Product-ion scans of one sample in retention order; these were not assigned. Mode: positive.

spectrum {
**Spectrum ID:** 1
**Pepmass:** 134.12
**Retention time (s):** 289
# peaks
56.0507   16.3
74.0611   100.0
75.0642   2.0
88.0403   4.4
98.0974   14.3
102.0559   3.8
116.0714   4.8
116.1078   4.6
134.1183   8.7
}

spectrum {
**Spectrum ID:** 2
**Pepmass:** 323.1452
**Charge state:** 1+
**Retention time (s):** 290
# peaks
63.8964   3.9
97.0294   17.2
104.8780   4.7
110.1011   4.2
144.0664   41.4
161.0934   5.2
222.0772   29.1
239.1040   45.9
252.0882   10.9
270.0967   17.9
287.1255   100.0
305.1360   65.7
323.1461   46.3
}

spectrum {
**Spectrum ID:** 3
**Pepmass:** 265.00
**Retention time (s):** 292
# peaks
196.9666   2.7
223.9779   43.4
241.9886   100.0
256.0043   39.8
}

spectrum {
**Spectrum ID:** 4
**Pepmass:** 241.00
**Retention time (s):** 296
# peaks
60.0455   6.3
175.1264   5.1
201.0104   5.1
213.9935   100.0
222.0762   25.4
223.9786   69.1
232.0037   72.8
}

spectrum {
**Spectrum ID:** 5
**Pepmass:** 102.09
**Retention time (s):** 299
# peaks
58.0663   9.9
59.0616   100.0
60.0455   5.3
60.0649   5.7
74.0975   5.5
84.0818   21.8
102.0923   37.9
}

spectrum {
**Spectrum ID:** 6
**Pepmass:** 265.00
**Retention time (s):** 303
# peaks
196.9676   2.3
223.9777   43.3
241.9883   100.0
256.0041   38.0
}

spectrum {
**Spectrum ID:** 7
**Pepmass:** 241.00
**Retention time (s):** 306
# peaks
60.0455   12.4
99.8610   5.2
119.0498   6.6
121.0289   8.9
147.0440   6.0
165.0554   46.9
169.0499   4.9
176.0707   5.0
204.0674   9.4
213.9934   100.0
222.0772   91.0
223.0796   22.4
223.9775   58.9
232.0049   67.4
}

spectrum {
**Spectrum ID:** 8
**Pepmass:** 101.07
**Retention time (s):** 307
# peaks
58.0663   5.3
59.0615   100.0
60.0456   5.5
84.0818   13.3
101.0719   5.6
}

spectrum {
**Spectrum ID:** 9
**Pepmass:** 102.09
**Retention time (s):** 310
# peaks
58.0663   22.2
59.0616   91.9
60.0456   5.4
60.0585   2.3
60.0649   7.0
74.0612   2.4
74.0976   6.3
84.0818   67.0
85.0849   2.6
102.0923   100.0
}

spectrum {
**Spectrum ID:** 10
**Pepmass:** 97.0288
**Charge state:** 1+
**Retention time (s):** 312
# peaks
53.0034   14.8
54.0551   1.1
55.0192   1.6
55.0554   1.6
56.0510   1.3
69.0347   39.9
97.0294   100.0
}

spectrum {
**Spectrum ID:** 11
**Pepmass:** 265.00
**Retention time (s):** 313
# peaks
196.9669   2.5
223.9778   43.1
241.9885   100.0
256.0043   32.6
}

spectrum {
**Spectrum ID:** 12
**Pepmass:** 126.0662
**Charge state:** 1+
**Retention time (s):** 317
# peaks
81.0457   1.9
83.0613   2.7
108.0454   1.0
108.0565   1.7
109.0404   4.6
126.0669   100.0
}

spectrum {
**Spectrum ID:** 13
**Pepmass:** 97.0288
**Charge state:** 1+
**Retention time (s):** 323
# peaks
53.0034   14.8
55.0191   1.0
68.0506   1.7
69.0346   37.3
70.0298   1.2
71.0137   0.9
97.0294   100.0
}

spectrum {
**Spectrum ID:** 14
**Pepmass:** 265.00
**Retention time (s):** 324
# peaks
196.9665   2.4
223.9778   60.4
241.9884   100.0
256.0041   32.4
}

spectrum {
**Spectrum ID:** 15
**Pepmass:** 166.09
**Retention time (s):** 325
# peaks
84.0818   6.3
107.0864   4.7
148.0512   5.8
149.0239   10.9
149.0464   9.6
166.0869   100.0
}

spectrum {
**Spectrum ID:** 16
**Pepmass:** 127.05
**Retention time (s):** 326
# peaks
70.0298   2.7
81.0456   2.5
83.0614   7.7
84.0453   6.7
108.0564   3.2
109.0405   10.8
127.0509   100.0
}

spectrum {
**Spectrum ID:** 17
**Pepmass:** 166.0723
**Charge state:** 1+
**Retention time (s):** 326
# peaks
84.0819   0.6
107.0862   0.6
128.0460   1.2
149.0235   1.9
149.0460   1.1
166.0732   100.0
}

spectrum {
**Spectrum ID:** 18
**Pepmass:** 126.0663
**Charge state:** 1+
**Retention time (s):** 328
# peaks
70.0298   0.5
81.0457   0.5
83.0614   2.4
84.0454   1.4
108.0564   1.6
109.0404   3.7
126.0669   100.0
}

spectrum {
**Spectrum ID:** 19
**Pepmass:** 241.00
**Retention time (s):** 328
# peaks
60.0454   3.0
196.9667   3.1
213.9933   100.0
223.9778   57.7
232.0041   68.5
232.0273   2.3
}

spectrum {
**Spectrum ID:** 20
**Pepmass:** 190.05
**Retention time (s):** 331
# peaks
130.0655   1.8
144.1390   1.7
149.0238   17.9
162.0556   48.7
163.0592   1.3
173.0965   1.8
190.0506   100.0
}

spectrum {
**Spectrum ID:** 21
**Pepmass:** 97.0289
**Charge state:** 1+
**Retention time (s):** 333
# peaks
53.0034   11.7
55.0190   3.0
55.0555   0.9
68.0506   1.5
69.0346   39.6
69.0710   1.2
70.0382   0.8
79.0554   1.6
97.0294   100.0
}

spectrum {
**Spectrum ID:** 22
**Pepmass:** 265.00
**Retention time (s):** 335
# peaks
196.9669   2.1
223.9779   66.0
241.9885   100.0
256.0042   33.2
}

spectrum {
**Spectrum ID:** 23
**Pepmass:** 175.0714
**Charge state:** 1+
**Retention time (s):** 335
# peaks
58.0299   5.2
60.0455   8.1
68.0505   2.0
84.0454   100.0
85.0295   4.9
96.0454   3.0
98.9852   14.7
100.0403   14.4
114.0557   18.3
127.0510   20.5
132.0662   6.9
139.0507   2.1
140.0354   2.6
157.0616   20.6
175.0751   6.7
}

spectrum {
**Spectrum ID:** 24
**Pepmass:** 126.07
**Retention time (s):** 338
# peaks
56.0506   3.2
70.0298   4.0
81.0345   2.1
83.0614   3.2
84.0454   100.0
109.0406   2.8
126.0668   39.3
}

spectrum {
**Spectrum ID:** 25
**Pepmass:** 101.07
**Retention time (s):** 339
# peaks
58.0663   3.0
59.0615   100.0
60.0455   6.9
74.0975   3.5
83.0866   3.0
84.0817   5.3
101.0718   5.3
}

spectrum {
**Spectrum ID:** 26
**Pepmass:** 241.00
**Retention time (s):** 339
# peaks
60.0456   6.5
196.9671   5.2
213.9933   100.0
214.9780   2.4
223.0731   3.1
223.9778   66.7
232.0042   72.4
}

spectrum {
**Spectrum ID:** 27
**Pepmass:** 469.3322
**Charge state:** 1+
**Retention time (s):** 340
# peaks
95.0865   1.7
107.0863   2.3
109.1022   3.5
111.0812   2.1
119.0866   2.4
121.1025   1.8
133.1018   2.5
147.1173   3.0
159.1179   1.9
173.1339   2.7
175.1491   6.8
177.1653   1.7
185.1340   2.8
187.1501   6.3
189.1651   2.5
199.1493   1.9
205.1594   18.3
213.1281   2.2
215.1455   2.1
223.1704   6.2
231.1386   11.4
231.1750   1.8
307.2296   3.4
423.3298   1.7
433.3111   6.2
441.3417   1.8
451.3228   24.4
469.3336   100.0
}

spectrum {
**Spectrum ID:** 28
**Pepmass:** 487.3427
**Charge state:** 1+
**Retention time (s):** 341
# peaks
102.0925   1.9
109.1021   2.1
119.0867   2.3
121.1024   2.2
133.1017   4.6
145.1015   2.8
147.1175   2.6
159.1174   2.0
161.1340   1.7
175.1489   2.4
187.1493   5.6
203.1448   3.2
205.1592   10.7
213.1302   1.9
223.1711   6.9
227.1440   2.1
231.1402   5.6
245.1553   7.2
249.1488   2.6
249.1858   11.0
307.2286   8.3
393.2807   2.0
433.3138   2.5
451.3246   14.6
464.9630   5.8
465.9520   2.1
469.3333   31.2
487.3443   100.0
}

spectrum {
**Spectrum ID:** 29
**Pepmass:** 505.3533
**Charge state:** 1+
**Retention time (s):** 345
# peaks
95.0860   6.7
107.0862   5.9
121.1019   6.3
133.1022   6.5
145.1025   5.1
147.1176   7.7
159.1181   6.2
161.1335   5.6
175.1488   21.6
187.1493   18.0
203.1433   9.4
205.1595   36.4
212.8714   5.7
213.1284   7.3
223.1699   27.9
229.1584   5.1
231.1390   10.7
249.1489   7.7
307.2274   7.8
427.2834   8.6
433.3136   10.6
451.3230   42.2
452.3270   5.6
469.3332   100.0
470.3371   15.8
487.3439   65.1
488.3508   6.3
505.3586   81.1
}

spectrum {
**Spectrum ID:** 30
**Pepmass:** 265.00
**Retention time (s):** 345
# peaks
196.9668   2.2
223.9778   68.1
237.9942   2.1
241.9884   100.0
256.0040   32.6
}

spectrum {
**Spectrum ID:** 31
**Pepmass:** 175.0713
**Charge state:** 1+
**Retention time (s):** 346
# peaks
59.0502   2.7
60.0455   4.8
69.0345   4.1
70.0301   3.1
84.0454   100.0
85.0294   2.9
86.0610   7.9
87.0451   3.4
96.0453   14.2
97.0295   4.5
98.0612   2.9
98.9852   29.4
100.0403   18.2
114.0559   31.4
115.0399   7.1
119.0494   3.1
119.0862   3.3
127.0509   27.0
128.1079   10.5
129.0079   2.6
130.0509   4.3
132.0662   9.1
139.0511   8.7
146.0599   3.5
156.1036   3.1
157.0614   24.5
158.0611   3.8
175.0732   38.0
}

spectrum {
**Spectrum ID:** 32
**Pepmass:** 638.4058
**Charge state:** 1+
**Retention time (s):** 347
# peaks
134.0607   69.2
151.0638   2.9
152.0713   100.0
153.0752   4.0
205.1598   2.9
638.4081   61.4
}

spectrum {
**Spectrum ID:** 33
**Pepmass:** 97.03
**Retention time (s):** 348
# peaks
53.0034   4.8
55.0189   1.7
55.0553   1.6
69.0346   20.6
70.0298   1.5
70.0379   1.0
70.0659   0.8
71.0139   1.6
74.9498   0.6
79.0554   1.2
83.0709   0.7
97.0293   100.0
}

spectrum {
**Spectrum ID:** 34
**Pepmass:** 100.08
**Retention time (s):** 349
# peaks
55.0554   6.9
57.0459   3.4
58.0299   2.1
59.0615   100.0
60.0455   4.0
82.0536   2.9
83.0865   13.9
100.0766   69.7
}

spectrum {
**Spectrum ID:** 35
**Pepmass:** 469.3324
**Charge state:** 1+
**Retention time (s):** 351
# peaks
95.0867   4.5
107.0865   1.7
109.1021   3.3
119.0867   1.9
121.1020   1.6
133.1022   2.0
147.1176   4.7
159.1181   1.8
175.1493   4.4
185.1329   2.0
187.1498   5.0
201.1281   1.6
203.1445   2.0
205.1597   11.7
213.1274   2.6
223.1697   7.2
227.1441   3.2
231.1386   8.0
231.1750   1.7
289.2178   2.0
307.2275   1.9
423.3280   3.5
427.2876   3.9
433.3130   4.9
441.3402   3.3
451.3223   19.1
452.3252   2.1
469.3336   100.0
}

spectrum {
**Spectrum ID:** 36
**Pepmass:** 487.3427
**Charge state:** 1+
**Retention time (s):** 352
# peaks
95.0866   4.0
109.1024   1.5
133.1015   1.9
145.1014   1.8
147.1174   3.9
149.1338   1.4
171.1180   1.5
175.1494   5.8
185.1343   1.5
187.1498   3.6
189.1645   2.2
203.1446   1.5
205.1598   8.0
223.1704   4.6
227.1445   5.1
231.1404   4.6
231.1749   3.5
245.1559   5.6
249.1501   1.5
249.1864   5.4
307.2287   4.2
423.3298   2.0
433.3119   4.1
451.3226   14.3
464.9605   7.3
465.9561   2.0
469.3331   26.6
487.3441   100.0
}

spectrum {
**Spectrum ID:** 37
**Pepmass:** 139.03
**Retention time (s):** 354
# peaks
69.0094   100.0
83.0866   3.0
93.0708   2.5
96.0201   20.6
111.0448   3.0
112.0763   2.3
}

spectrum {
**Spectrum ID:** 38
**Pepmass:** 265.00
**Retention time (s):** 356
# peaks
196.9668   2.6
223.9778   76.4
237.9932   2.4
241.9884   100.0
251.9844   2.2
256.0041   33.5
}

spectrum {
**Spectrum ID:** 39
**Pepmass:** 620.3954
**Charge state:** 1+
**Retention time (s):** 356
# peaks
134.0607   84.0
135.0641   3.2
147.1172   2.6
151.0636   2.8
152.0712   100.0
153.0748   3.2
205.1597   4.6
433.3142   2.2
451.3224   2.3
620.3969   58.3
}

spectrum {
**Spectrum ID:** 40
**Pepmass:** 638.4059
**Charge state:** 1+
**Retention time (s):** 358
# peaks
134.0606   74.6
135.0642   2.4
151.0635   2.2
152.0712   100.0
153.0746   3.2
205.1595   2.8
469.3339   2.2
638.4076   58.3
}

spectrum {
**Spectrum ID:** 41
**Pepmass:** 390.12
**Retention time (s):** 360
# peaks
71.0866   4.4
97.0293   2.5
105.0343   73.3
106.0378   2.3
115.0397   2.8
136.0399   45.2
149.0240   21.3
154.0503   3.1
167.0346   6.4
237.0764   5.6
240.0662   15.2
258.0763   3.4
268.0826   100.0
269.0858   6.5
372.1097   5.2
390.1162   13.2
}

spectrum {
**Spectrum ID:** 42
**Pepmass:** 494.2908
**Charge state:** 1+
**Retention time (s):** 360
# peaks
134.0606   78.6
135.0639   3.5
152.0712   100.0
153.0745   3.7
163.1123   2.2
180.0663   2.8
307.2076   2.8
325.2175   4.9
494.2924   70.7
}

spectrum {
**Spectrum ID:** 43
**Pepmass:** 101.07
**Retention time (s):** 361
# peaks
55.0554   2.7
58.0663   7.4
59.0615   100.0
60.0455   5.6
72.0819   3.6
74.0975   17.2
83.0865   3.7
84.0817   7.6
101.0718   4.5
}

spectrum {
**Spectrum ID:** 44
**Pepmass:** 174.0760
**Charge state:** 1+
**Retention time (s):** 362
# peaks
57.0347   9.6
61.0295   6.2
69.0346   4.2
71.0866   4.0
84.0454   100.0
85.0294   23.5
85.0487   3.0
86.0609   3.9
91.0400   7.3
96.0454   6.3
97.0293   5.1
98.9850   5.8
99.0810   3.2
114.0559   9.4
115.0397   11.9
126.0556   4.1
128.1079   3.0
130.0505   2.9
146.0607   4.2
156.0663   9.4
174.0769   69.0
}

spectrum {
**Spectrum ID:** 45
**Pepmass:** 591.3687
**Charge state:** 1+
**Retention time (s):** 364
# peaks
93.0712   7.1
95.0864   9.1
105.0344   22.4
107.0865   8.0
109.1017   8.3
111.0816   7.2
145.1018   9.7
175.1493   12.5
177.1648   8.0
187.1491   18.6
189.1636   7.9
199.1496   13.1
203.1441   16.7
205.1596   27.3
223.1704   26.1
227.1441   32.0
231.1387   13.3
231.1754   7.7
249.1867   7.4
315.2328   10.0
423.3272   21.5
433.3123   11.5
441.3400   12.5
451.3228   27.6
469.3332   52.5
470.3381   7.6
573.3579   8.2
591.3709   100.0
}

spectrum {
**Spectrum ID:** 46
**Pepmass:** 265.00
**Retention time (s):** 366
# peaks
196.9669   2.5
223.9778   70.8
241.9885   100.0
251.9838   2.5
256.0042   32.4
}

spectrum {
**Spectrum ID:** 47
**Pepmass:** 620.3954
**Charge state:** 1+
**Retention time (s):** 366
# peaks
134.0607   82.3
135.0643   2.3
152.0712   100.0
153.0747   4.0
205.1595   4.8
433.3135   2.0
451.3232   2.9
620.3970   55.6
}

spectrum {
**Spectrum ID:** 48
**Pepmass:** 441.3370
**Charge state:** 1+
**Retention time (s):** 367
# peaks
81.0710   3.1
95.0863   5.5
107.0865   4.4
109.1020   3.1
119.0863   5.5
121.1019   3.5
133.1017   3.4
134.0609   3.3
145.1021   3.6
147.1175   4.1
149.1331   3.2
157.1016   4.0
159.1172   3.8
173.1333   10.0
175.1489   10.9
185.1331   8.2
187.1490   14.1
199.1488   20.0
201.1649   5.2
203.1440   20.9
205.1595   16.7
213.1645   4.1
223.1702   13.8
253.1957   6.6
405.3183   8.4
423.3276   62.8
424.3319   9.4
441.3382   100.0
}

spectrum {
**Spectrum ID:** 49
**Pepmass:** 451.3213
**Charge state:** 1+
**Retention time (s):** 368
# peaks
95.0864   3.2
107.0863   4.0
109.1021   2.7
119.0867   2.6
121.1019   2.8
133.1021   2.7
145.1020   2.9
147.1174   7.9
149.1331   4.4
152.0719   2.9
159.1175   3.7
175.1491   4.4
177.1645   3.9
185.1333   4.2
187.1488   6.3
203.1439   4.6
205.1594   22.4
213.1281   8.2
215.1443   2.8
227.1441   3.9
229.1594   2.9
231.1387   8.0
405.3168   3.9
415.3000   4.6
423.3282   3.5
433.3127   19.9
434.3168   3.6
451.3228   100.0
}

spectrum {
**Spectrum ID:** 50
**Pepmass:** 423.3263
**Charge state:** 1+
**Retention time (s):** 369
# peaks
81.0709   1.5
95.0866   2.6
107.0861   2.0
109.1022   2.0
119.0866   2.4
121.1020   1.5
133.1019   1.9
135.1175   1.7
145.1017   2.4
147.1176   4.0
149.1331   2.2
157.1019   1.7
161.1335   1.4
171.1169   1.8
173.1336   3.4
175.1486   3.3
177.1645   1.3
185.1336   4.1
187.1492   3.9
199.1489   5.2
201.1648   2.2
203.1440   5.2
205.1595   6.1
213.1652   1.2
253.1964   1.3
405.3173   13.7
406.3201   1.9
423.3277   100.0
}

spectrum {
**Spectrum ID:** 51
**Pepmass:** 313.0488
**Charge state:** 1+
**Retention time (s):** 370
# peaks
91.0552   6.7
134.0611   2.5
140.0587   2.2
149.0241   3.8
166.0505   3.2
180.0123   4.6
197.0148   8.9
210.0228   62.8
211.0264   4.3
212.0384   100.0
213.0415   6.1
238.0183   5.8
267.0427   3.3
292.6920   2.2
313.0500   75.1
}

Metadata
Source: Burkholderia_sp
Acquired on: Q Exactive
Preparation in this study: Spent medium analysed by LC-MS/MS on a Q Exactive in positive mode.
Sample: strain: URHA0054; method: Q Exactive, positive mode, LC-MS/MS; material: spent medium; treatment: bacterial isolate incubation in plant exudates
Data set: Avena isolates exudates uptake
Repository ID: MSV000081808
